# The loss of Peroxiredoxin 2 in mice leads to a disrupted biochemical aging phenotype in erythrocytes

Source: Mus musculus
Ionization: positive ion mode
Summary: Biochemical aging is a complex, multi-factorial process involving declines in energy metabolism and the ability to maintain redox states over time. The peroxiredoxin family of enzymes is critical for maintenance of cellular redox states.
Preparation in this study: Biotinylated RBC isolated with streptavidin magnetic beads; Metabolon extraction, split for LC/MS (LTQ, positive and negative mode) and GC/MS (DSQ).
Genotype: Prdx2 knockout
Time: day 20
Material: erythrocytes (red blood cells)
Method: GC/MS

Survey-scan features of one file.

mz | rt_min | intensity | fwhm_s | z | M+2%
77.1 | 13.82 | 8.0e4 | 2 | - | -
191.1 | 13.83 | 2.0e5 | 10 | - | -
311.4 | 13.83 | 1.3e5 | 2 | - | -
253.2 | 13.83 | 6.8e4 | 2 | - | -
129.1 | 13.83 | 1.1e5 | 2 | - | -
55.1 | 13.84 | 1.3e5 | 4 | - | -
146.5 | 13.84 | 1.2e5 | 2 | - | -
340.0 | 13.85 | 7.7e4 | 1 | - | -
326.3 | 13.85 | 7.6e4 | 3 | - | -
283.2 | 13.85 | 2.8e5 | 2 | 1 | -
429.5 | 13.85 | 7.8e4 | 2 | - | -
69.2 | 13.85 | 7.7e4 | 2 | - | -
206.1 | 13.86 | 2.0e5 | 2 | - | -
135.3 | 13.86 | 9.9e4 | 1 | - | -
131.1 | 13.86 | 8.2e4 | 1 | - | -
325.1 | 13.86 | 7.7e4 | 3 | - | -
203.5 | 13.86 | 7.1e4 | 1 | - | -
299.3 | 13.86 | 8.0e4 | 2 | - | -
71.2 | 13.87 | 8.5e4 | 2 | - | -
193.8 | 13.87 | 7.2e4 | 1 | - | -
135.0 | 13.88 | 1.0e5 | 1 | - | -
117.1 | 13.88 | 6.9e4 | 3 | - | -
162.9 | 13.89 | 6.4e4 | 1 | - | -
76.7 | 13.89 | 6.8e4 | 3 | - | -
72.2 | 13.90 | 1.1e5 | 4 | - | -
343.1 | 13.90 | 8.3e4 | 3 | - | -
340.4 | 13.90 | 7.8e4 | 7 | - | -
221.0 | 13.91 | 2.2e5 | 1 | - | -
429.2 | 13.91 | 1.6e5 | 2 | - | -
355.2 | 13.91 | 1.5e5 | 1 | - | -
430.2 | 13.91 | 9.6e4 | 3 | 1 | -
222.3 | 13.91 | 7.8e4 | 1 | - | -
295.2 | 13.91 | 7.6e4 | 1 | 1 | -
354.6 | 13.91 | 6.6e4 | 1 | - | -
74.1 | 13.91 | 1.2e5 | 14 | - | -
221.5 | 13.91 | 1.1e5 | 2 | - | -
56.2 | 13.91 | 7.0e4 | 3 | - | -
67.1 | 13.91 | 6.6e4 | 3 | - | -
223.2 | 13.91 | 9.8e4 | 2 | - | -
309.3 | 13.93 | 1.4e5 | 2 | - | -
299.1 | 13.93 | 1.0e5 | 1 | - | -
341.4 | 13.93 | 9.5e4 | 2 | - | -
415.2 | 13.93 | 6.4e4 | 2 | - | -
313.5 | 13.93 | 6.7e4 | 1 | - | -
129.1 | 13.94 | 8.0e4 | 3 | - | -
192.2 | 13.95 | 9.3e4 | 1 | - | -
93.1 | 13.95 | 6.5e4 | 2 | - | -
96.9 | 13.95 | 6.7e4 | 2 | - | -
148.1 | 13.96 | 1.1e5 | 6 | - | -
132.6 | 13.96 | 7.3e4 | 1 | - | -
117.0 | 13.96 | 6.5e4 | 3 | - | -
72.5 | 13.96 | 2.2e5 | 2 | - | -
95.1 | 13.97 | 7.2e4 | 4 | - | -
325.0 | 13.97 | 1.1e5 | 2 | - | -
204.9 | 13.98 | 1.3e5 | 2 | - | -
265.0 | 13.98 | 8.9e4 | 3 | - | -
149.1 | 13.98 | 7.7e4 | 3 | - | -
280.5 | 13.99 | 1.1e5 | 2 | - | -
415.2 | 13.99 | 8.8e4 | 2 | - | -
284.2 | 14.00 | 7.6e4 | 2 | - | -
177.1 | 14.00 | 7.5e4 | 3 | - | -
191.1 | 14.01 | 1.7e5 | 6 | - | -
313.2 | 14.02 | 7.5e4 | 2 | - | -
206.3 | 14.03 | 2.7e5 | 3 | - | -
77.1 | 14.03 | 6.4e4 | 5 | - | -
267.1 | 14.03 | 1.2e5 | 6 | - | -
343.1 | 14.03 | 7.1e4 | 2 | - | -
132.3 | 14.04 | 6.8e4 | 1 | - | -
205.4 | 14.05 | 1.2e5 | 6 | - | -
190.2 | 14.05 | 8.6e4 | 1 | - | -
280.4 | 14.06 | 1.6e5 | 2 | - | -
146.2 | 14.06 | 1.1e5 | 2 | - | -
265.9 | 14.06 | 6.5e4 | 1 | - | -
327.2 | 14.07 | 1.4e5 | 3 | - | -
221.2 | 14.07 | 1.4e5 | 3 | - | -
430.1 | 14.07 | 7.6e4 | 1 | - | -
250.9 | 14.08 | 6.9e4 | 3 | - | -
69.1 | 14.08 | 6.5e4 | 6 | - | -
265.1 | 14.08 | 1.2e5 | 2 | - | -
72.3 | 14.09 | 1.6e5 | 1 | - | -
190.2 | 14.09 | 8.3e4 | 2 | - | -
299.1 | 14.09 | 1.1e5 | 4 | - | -
249.1 | 14.09 | 6.7e4 | 3 | - | -
205.7 | 14.10 | 1.2e5 | 4 | - | -
326.2 | 14.10 | 7.0e4 | 4 | - | -
209.2 | 14.10 | 1.6e5 | 1 | - | -
266.7 | 14.10 | 7.7e4 | 3 | - | -
204.9 | 14.11 | 9.7e4 | 3 | - | -
430.2 | 14.11 | 6.7e4 | 1 | - | -
206.3 | 14.12 | 2.9e5 | 8 | - | -
131.1 | 14.12 | 7.0e4 | 1 | - | -
197.3 | 14.12 | 6.4e4 | 4 | - | -
132.1 | 14.13 | 7.0e4 | 3 | - | -
57.1 | 14.13 | 6.6e4 | 2 | - | -
342.1 | 14.14 | 1.4e5 | 2 | - | -
204.3 | 14.14 | 7.1e4 | 4 | - | -
341.3 | 14.15 | 2.0e5 | 2 | - | -
343.1 | 14.15 | 1.2e5 | 1 | - | -
430.2 | 14.15 | 7.1e4 | 1 | - | -
401.0 | 14.15 | 6.9e4 | 1 | - | -
72.1 | 14.15 | 1.2e5 | 4 | - | -
97.1 | 14.15 | 7.8e4 | 2 | - | -
192.1 | 14.16 | 8.4e4 | 9 | - | -
77.0 | 14.16 | 7.4e4 | 3 | - | -
268.0 | 14.16 | 9.1e4 | 1 | - | -
59.1 | 14.17 | 6.8e4 | 6 | - | -
356.2 | 14.18 | 7.3e4 | 3 | - | -
340.2 | 14.18 | 6.9e4 | 2 | - | -
416.0 | 14.18 | 6.7e4 | 2 | 1 | -
205.0 | 14.18 | 1.3e5 | 3 | - | -
431.2 | 14.19 | 7.8e4 | 1 | - | -
415.0 | 14.19 | 6.6e4 | 2 | - | -
221.2 | 14.19 | 2.2e5 | 2 | - | -
355.2 | 14.19 | 1.5e5 | 5 | - | -
429.1 | 14.19 | 1.3e5 | 3 | - | -
192.7 | 14.19 | 8.3e4 | 2 | - | -
415.2 | 14.19 | 7.3e4 | 2 | - | -
222.2 | 14.19 | 7.2e4 | 2 | - | -
253.0 | 14.20 | 7.9e4 | 3 | - | -
295.2 | 14.20 | 7.5e4 | 2 | - | -
280.5 | 14.20 | 2.1e5 | 1 | - | -
135.0 | 14.20 | 1.1e5 | 5 | - | -
194.1 | 14.20 | 9.3e4 | 1 | - | -
57.1 | 14.20 | 6.8e4 | 3 | - | -
77.3 | 14.20 | 6.4e4 | 3 | - | -
340.6 | 14.21 | 1.4e5 | 2 | - | -
72.1 | 14.21 | 9.8e4 | 3 | - | -
149.1 | 14.21 | 9.8e4 | 1 | - | -
249.0 | 14.21 | 8.8e4 | 3 | - | -
324.3 | 14.21 | 7.2e4 | 4 | - | -
132.5 | 14.21 | 7.0e4 | 3 | - | -
343.1 | 14.21 | 1.2e5 | 2 | - | -
132.2 | 14.22 | 8.6e4 | 1 | - | -
357.2 | 14.22 | 7.3e4 | 1 | - | -
176.7 | 14.22 | 7.0e4 | 2 | - | -
299.1 | 14.22 | 1.1e5 | 5 | - | -
195.1 | 14.22 | 7.0e4 | 2 | - | -
96.5 | 14.23 | 8.1e4 | 3 | - | -
177.1 | 14.23 | 8.9e4 | 1 | - | -
131.1 | 14.24 | 7.8e4 | 2 | - | -
59.0 | 14.24 | 1.1e5 | 4 | - | -
69.1 | 14.24 | 7.4e4 | 3 | - | -
71.2 | 14.25 | 7.6e4 | 2 | - | -
146.3 | 14.25 | 7.6e4 | 2 | - | -
95.3 | 14.25 | 7.3e4 | 4 | - | -
415.1 | 14.25 | 6.8e4 | 2 | - | -
279.2 | 14.25 | 7.3e4 | 2 | - | -
204.1 | 14.26 | 7.6e4 | 4 | - | -
134.2 | 14.27 | 6.8e4 | 1 | - | -
280.1 | 14.27 | 8.2e4 | 2 | - | -
149.2 | 14.28 | 7.6e4 | 3 | - | -
328.1 | 14.28 | 6.5e4 | 2 | - | -
415.2 | 14.28 | 9.5e4 | 2 | - | -
55.1 | 14.28 | 9.4e4 | 2 | - | -
119.0 | 14.28 | 7.7e4 | 8 | - | -
178.3 | 14.28 | 6.9e4 | 2 | - | -
72.2 | 14.28 | 1.4e5 | 2 | - | -
132.4 | 14.28 | 1.0e5 | 3 | - | -
145.2 | 14.28 | 7.4e4 | 2 | - | -
269.3 | 14.28 | 6.9e4 | 1 | - | -
401.3 | 14.29 | 6.6e4 | 1 | - | -
67.2 | 14.29 | 9.7e4 | 2 | - | -
81.3 | 14.30 | 8.2e4 | 1 | - | -
195.2 | 14.32 | 7.0e4 | 2 | - | -
93.0 | 14.32 | 6.7e4 | 5 | - | -
205.3 | 14.32 | 1.5e5 | 4 | - | -
117.2 | 14.32 | 8.4e4 | 1 | - | -
145.5 | 14.32 | 6.8e4 | 2 | - | -
266.3 | 14.32 | 7.4e4 | 6 | - | -
295.3 | 14.33 | 6.5e4 | 2 | - | -
428.9 | 14.33 | 1.3e5 | 7 | - | -
341.4 | 14.34 | 2.3e5 | 2 | - | -
249.1 | 14.34 | 8.3e4 | 3 | - | -
102.9 | 14.34 | 7.5e4 | 2 | - | -
221.2 | 14.35 | 1.7e5 | 1 | - | -
135.2 | 14.35 | 1.1e5 | 2 | - | -
356.1 | 14.35 | 6.6e4 | 3 | - | -
269.1 | 14.35 | 7.0e4 | 4 | - | -
414.9 | 14.35 | 6.7e4 | 2 | - | -
284.2 | 14.35 | 6.6e4 | 2 | - | -
95.2 | 14.36 | 7.6e4 | 2 | - | -
253.1 | 14.37 | 8.2e4 | 3 | - | -
97.1 | 14.37 | 7.1e4 | 2 | - | -
205.6 | 14.37 | 1.6e5 | 2 | - | -
415.1 | 14.38 | 9.4e4 | 4 | - | -
204.7 | 14.38 | 7.7e4 | 3 | - | -
220.7 | 14.39 | 1.1e5 | 2 | - | -
132.2 | 14.39 | 7.9e4 | 5 | - | -
210.1 | 14.39 | 7.7e4 | 4 | - | -
131.1 | 14.39 | 7.5e4 | 2 | - | -
284.2 | 14.39 | 7.1e4 | 1 | - | -
503.2 | 14.39 | 6.6e4 | 2 | - | -
96.8 | 14.40 | 7.8e4 | 1 | - | -
339.3 | 14.40 | 7.4e4 | 4 | - | -
313.2 | 14.40 | 6.5e4 | 2 | - | -
189.2 | 14.40 | 6.7e4 | 2 | - | -
206.2 | 14.41 | 2.9e5 | 4 | - | -
204.3 | 14.41 | 9.0e4 | 2 | - | -
145.1 | 14.41 | 7.3e4 | 5 | - | -
129.0 | 14.41 | 6.7e4 | 2 | - | -
